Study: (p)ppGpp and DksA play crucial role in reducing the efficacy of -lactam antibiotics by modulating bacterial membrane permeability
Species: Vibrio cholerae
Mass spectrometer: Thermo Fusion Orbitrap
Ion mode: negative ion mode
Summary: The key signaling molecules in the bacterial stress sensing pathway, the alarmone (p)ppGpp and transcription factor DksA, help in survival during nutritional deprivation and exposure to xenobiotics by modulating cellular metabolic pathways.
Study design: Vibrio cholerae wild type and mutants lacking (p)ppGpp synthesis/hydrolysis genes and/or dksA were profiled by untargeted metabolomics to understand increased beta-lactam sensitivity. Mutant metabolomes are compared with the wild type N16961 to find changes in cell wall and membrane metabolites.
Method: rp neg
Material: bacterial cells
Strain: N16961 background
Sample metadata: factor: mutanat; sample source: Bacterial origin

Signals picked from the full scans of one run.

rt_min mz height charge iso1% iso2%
13.41 185.118 3.8e3 - - -
13.41 123.020 3.3e3 - - -
13.41 313.881 3.0e3 - - -
13.41 150.947 2.7e3 - - -
13.43 280.941 4.3e3 - - -
13.43 232.935 4.0e3 - - -
13.43 202.961 3.4e3 - - -
13.43 179.056 2.7e3 - - -
13.46 204.993 3.7e3 - - -
13.46 617.225 3.7e3 - - -
13.46 547.857 3.4e3 - - -
13.46 155.035 2.7e3 - - -
13.46 365.849 2.1e3 - - -
13.49 360.971 4.6e3 - - -
13.52 256.822 3.8e3 - - -
13.52 222.985 3.4e3 - - -
13.52 88.012 3.3e3 - - -
13.55 280.938 3.1e3 - - -
13.55 162.893 2.9e3 - - -
13.58 208.937 9.0e3 - - -
13.58 114.990 7.5e3 - - -
13.58 475.838 3.3e3 - - -
13.61 426.022 2.8e3 - - -
13.64 245.951 3.9e3 - - -
13.67 171.832 4.3e3 - - -
13.67 238.957 3.8e3 - - -
13.67 340.900 3.3e3 - - -
13.67 377.006 3.1e3 - - -
13.67 159.982 2.7e3 - - -
13.70 307.896 2.8e3 - - -
13.73 91.011 1.1e4 - - -
13.73 136.863 1.0e4 - - -
13.76 247.885 3.1e3 - - -
13.76 208.932 2.7e3 - - -
13.82 196.944 1.2e4 - - -
13.85 91.014 1.8e4 - - -
